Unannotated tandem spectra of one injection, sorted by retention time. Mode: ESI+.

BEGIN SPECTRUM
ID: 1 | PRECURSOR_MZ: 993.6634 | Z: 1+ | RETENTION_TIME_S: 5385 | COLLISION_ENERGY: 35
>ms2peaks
479.5129/39
497.3547/100
511.5536/5
601.4185/7
END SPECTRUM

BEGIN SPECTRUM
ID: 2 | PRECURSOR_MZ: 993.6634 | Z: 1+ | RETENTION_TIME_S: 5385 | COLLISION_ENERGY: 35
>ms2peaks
479.4060/40
480.5592/7
497.3710/100
498.4753/18
511.3493/8
601.3296/9
END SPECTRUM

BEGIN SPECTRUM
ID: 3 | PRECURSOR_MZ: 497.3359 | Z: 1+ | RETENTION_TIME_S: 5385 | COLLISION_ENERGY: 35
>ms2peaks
185.0344/32
186.0586/10
187.0871/9
480.5294/18
481.4405/100
END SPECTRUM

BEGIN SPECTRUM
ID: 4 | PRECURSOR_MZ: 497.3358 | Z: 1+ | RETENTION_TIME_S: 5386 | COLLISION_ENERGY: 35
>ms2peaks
185.0053/31
479.4075/100
END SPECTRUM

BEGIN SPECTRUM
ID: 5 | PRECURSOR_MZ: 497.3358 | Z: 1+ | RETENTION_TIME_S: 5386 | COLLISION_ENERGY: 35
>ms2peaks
185.0758/39
479.4337/100
480.4471/45
END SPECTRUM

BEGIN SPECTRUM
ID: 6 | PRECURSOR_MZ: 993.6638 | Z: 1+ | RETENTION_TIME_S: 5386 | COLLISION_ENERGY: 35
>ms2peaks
479.4409/33
497.3627/100
511.5336/6
601.3741/7
END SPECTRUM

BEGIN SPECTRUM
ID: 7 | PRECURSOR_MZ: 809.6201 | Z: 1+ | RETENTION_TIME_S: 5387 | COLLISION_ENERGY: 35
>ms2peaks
313.3270/13
419.4163/18
496.8887/17
497.5006/100
END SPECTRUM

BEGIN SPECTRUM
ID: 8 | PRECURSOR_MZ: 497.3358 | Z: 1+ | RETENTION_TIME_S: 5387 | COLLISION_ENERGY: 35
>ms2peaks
185.0646/36
186.0870/9
480.3872/100
481.4188/41
END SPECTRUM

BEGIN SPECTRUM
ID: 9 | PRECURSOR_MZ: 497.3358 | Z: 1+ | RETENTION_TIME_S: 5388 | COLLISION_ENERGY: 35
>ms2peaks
185.1404/32
479.4041/100
END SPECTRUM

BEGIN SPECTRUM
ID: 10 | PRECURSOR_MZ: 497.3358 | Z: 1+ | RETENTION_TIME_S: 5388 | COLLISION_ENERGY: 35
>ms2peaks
185.0074/45
479.4566/100
480.4298/44
END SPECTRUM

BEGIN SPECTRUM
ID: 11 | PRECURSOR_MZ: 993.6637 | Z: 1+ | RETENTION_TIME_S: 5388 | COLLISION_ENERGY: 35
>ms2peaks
479.4165/37
497.3538/100
511.5003/6
601.4498/5
END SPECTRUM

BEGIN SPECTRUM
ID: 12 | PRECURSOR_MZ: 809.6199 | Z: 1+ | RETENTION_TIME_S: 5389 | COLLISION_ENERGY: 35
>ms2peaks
419.4717/15
496.7097/13
497.4730/100
END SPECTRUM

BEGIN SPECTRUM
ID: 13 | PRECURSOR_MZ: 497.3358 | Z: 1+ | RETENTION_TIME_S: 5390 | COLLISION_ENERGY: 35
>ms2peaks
185.0003/33
479.3914/100
END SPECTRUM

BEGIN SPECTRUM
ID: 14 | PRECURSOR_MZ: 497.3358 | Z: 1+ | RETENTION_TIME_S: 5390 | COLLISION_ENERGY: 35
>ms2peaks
185.0267/41
479.4209/100
480.4292/49
END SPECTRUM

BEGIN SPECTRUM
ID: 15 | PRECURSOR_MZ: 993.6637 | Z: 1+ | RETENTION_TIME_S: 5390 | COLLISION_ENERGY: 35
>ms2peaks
479.5169/33
497.3671/100
511.5191/7
601.4489/6
END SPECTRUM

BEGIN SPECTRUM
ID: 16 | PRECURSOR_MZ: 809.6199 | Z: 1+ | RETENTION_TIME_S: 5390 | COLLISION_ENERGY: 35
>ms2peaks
313.3726/10
419.2960/16
496.3566/5
497.4528/100
END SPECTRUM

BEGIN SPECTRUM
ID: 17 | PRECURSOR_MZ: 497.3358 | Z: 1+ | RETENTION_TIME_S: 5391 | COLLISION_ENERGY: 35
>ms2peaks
185.0869/30
479.4581/100
END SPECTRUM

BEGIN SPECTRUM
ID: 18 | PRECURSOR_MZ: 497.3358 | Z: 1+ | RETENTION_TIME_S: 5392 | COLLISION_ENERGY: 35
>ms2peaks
184.9965/39
479.4478/100
480.4364/32
END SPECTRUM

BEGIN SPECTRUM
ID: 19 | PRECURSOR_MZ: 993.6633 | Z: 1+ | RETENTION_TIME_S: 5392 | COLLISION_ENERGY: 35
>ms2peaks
479.4243/47
496.7723/12
497.4589/100
511.3893/8
601.3091/8
END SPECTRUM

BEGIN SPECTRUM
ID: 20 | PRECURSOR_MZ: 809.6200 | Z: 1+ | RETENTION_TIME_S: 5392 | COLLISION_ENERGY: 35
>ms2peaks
419.3891/18
496.5281/7
497.5468/100
END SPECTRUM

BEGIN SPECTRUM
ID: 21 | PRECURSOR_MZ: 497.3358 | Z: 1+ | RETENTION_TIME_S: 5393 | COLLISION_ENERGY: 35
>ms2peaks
185.0241/35
479.3991/100
END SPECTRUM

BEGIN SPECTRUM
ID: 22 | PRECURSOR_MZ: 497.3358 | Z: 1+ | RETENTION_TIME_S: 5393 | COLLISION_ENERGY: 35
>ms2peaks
184.9973/44
186.0819/5
479.4344/100
480.4267/55
END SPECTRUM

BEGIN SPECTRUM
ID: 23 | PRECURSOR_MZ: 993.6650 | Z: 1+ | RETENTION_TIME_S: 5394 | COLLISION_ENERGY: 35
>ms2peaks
479.5309/45
496.4885/8
497.4196/100
511.4254/5
601.3917/7
END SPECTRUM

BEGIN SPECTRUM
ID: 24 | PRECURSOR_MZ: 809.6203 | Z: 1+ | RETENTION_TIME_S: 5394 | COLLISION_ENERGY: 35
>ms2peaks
313.3615/11
419.4228/17
497.4258/100
END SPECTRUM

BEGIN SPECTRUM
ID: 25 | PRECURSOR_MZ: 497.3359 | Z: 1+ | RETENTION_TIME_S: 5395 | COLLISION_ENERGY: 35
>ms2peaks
184.9532/35
479.3940/100
END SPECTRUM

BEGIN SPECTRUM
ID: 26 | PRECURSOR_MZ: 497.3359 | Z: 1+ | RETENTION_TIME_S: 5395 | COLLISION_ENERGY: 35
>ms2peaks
185.0205/49
186.0194/5
479.4335/100
480.4255/59
END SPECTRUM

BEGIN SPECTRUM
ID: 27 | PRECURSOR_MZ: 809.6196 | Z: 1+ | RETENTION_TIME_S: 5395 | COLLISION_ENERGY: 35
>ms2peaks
313.2784/7
419.4176/16
497.4264/100
END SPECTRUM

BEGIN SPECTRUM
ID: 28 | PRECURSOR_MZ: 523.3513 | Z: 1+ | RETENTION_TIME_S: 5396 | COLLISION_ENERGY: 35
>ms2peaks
185.0106/100
504.4661/4
505.4539/75
END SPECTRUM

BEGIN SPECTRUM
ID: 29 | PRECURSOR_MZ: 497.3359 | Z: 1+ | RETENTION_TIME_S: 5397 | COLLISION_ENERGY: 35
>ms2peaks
185.0295/29
479.3608/100
END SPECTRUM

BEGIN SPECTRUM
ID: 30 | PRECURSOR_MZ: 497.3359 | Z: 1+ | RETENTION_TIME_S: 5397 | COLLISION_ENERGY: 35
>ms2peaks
185.0213/49
479.4619/100
480.4298/71
END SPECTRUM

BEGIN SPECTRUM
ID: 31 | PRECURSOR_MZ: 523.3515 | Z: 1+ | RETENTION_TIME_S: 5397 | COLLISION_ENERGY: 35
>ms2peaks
184.9957/100
504.7433/10
505.4849/62
END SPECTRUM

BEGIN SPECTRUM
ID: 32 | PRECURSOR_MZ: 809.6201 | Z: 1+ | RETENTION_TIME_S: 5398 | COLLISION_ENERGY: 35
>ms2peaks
313.3462/10
419.4529/18
497.3565/100
END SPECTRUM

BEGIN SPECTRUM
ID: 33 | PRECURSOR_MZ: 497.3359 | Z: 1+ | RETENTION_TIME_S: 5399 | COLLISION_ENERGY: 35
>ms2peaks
185.1046/29
479.4146/100
END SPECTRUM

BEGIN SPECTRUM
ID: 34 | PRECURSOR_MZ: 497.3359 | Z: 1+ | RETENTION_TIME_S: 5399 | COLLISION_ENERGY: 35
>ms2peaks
185.0118/45
186.0872/4
479.4165/100
480.4400/56
END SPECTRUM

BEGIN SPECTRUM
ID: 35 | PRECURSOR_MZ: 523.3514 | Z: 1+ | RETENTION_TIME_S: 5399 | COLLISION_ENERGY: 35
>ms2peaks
185.0396/100
505.3937/78
END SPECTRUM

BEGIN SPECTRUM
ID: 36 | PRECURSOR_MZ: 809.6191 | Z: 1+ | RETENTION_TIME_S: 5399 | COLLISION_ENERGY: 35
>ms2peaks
313.3324/9
419.3518/16
497.4597/100
END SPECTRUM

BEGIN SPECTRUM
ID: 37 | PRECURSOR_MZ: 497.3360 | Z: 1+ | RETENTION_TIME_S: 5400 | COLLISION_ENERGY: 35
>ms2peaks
185.0526/29
479.4014/100
END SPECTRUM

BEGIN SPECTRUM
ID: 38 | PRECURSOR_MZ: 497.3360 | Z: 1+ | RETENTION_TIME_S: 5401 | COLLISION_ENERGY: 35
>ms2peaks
185.0465/51
186.0861/5
479.4677/100
480.4541/59
END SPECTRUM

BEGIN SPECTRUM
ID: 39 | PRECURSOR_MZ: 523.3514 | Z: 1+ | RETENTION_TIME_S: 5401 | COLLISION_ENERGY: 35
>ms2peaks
185.0296/100
505.3793/71
END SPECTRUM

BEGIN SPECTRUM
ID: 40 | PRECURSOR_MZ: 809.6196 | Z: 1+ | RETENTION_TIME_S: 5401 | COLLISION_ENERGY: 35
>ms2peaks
313.2964/10
419.3935/17
497.4092/100
END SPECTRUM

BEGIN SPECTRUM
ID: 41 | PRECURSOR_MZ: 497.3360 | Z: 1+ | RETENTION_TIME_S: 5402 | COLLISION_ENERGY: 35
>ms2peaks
185.0330/35
479.3984/100
END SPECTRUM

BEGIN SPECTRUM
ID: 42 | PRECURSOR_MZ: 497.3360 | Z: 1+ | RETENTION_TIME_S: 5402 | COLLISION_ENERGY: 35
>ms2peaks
185.0312/49
186.1194/6
479.4276/100
480.4304/75
END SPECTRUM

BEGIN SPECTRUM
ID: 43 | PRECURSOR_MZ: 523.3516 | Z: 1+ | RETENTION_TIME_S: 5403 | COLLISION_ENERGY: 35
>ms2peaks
185.0077/100
505.3833/70
END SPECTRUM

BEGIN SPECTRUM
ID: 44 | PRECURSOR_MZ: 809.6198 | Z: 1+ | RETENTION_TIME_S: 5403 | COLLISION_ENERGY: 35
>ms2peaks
313.3397/39
419.3707/62
437.4083/6
463.2060/8
479.4099/19
497.0050/100
705.3939/8
791.3647/21
END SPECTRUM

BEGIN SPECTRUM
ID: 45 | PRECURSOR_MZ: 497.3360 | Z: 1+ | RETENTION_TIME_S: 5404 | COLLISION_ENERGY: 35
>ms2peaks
185.0345/31
479.4328/100
END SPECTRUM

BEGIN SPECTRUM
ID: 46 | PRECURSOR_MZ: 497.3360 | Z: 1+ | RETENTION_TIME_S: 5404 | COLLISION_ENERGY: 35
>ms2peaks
185.0359/47
479.4014/100
480.4505/53
END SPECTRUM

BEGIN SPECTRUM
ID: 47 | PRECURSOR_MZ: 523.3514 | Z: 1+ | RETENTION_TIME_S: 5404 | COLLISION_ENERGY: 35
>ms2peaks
184.9944/100
505.3672/69
END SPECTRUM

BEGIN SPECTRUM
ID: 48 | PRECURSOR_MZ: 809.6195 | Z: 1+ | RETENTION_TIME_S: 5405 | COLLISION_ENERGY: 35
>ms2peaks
313.3409/8
419.4472/18
496.4843/5
497.4638/100
791.6956/5
END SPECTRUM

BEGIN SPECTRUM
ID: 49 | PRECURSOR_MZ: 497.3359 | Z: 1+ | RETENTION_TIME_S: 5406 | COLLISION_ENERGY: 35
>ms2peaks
185.0215/37
479.3962/100
END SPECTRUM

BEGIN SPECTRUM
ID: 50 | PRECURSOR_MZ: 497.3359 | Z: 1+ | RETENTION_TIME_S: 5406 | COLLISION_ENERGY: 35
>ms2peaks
185.0532/52
186.1303/5
479.4439/100
480.5097/71
END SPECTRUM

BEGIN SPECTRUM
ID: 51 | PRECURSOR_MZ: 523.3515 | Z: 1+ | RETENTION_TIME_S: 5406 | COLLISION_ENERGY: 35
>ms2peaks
185.0154/100
505.3997/70
END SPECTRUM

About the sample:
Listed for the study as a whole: Petroselinum crispum, blank sample
MS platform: LTQ-FT (Thermo Fisher Scientific)
Sample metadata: cultivar: Paramount; tissue: shoot; treatment: cultivation shelf grown, 15N labeled
Project: LC-MS analysis of parsley
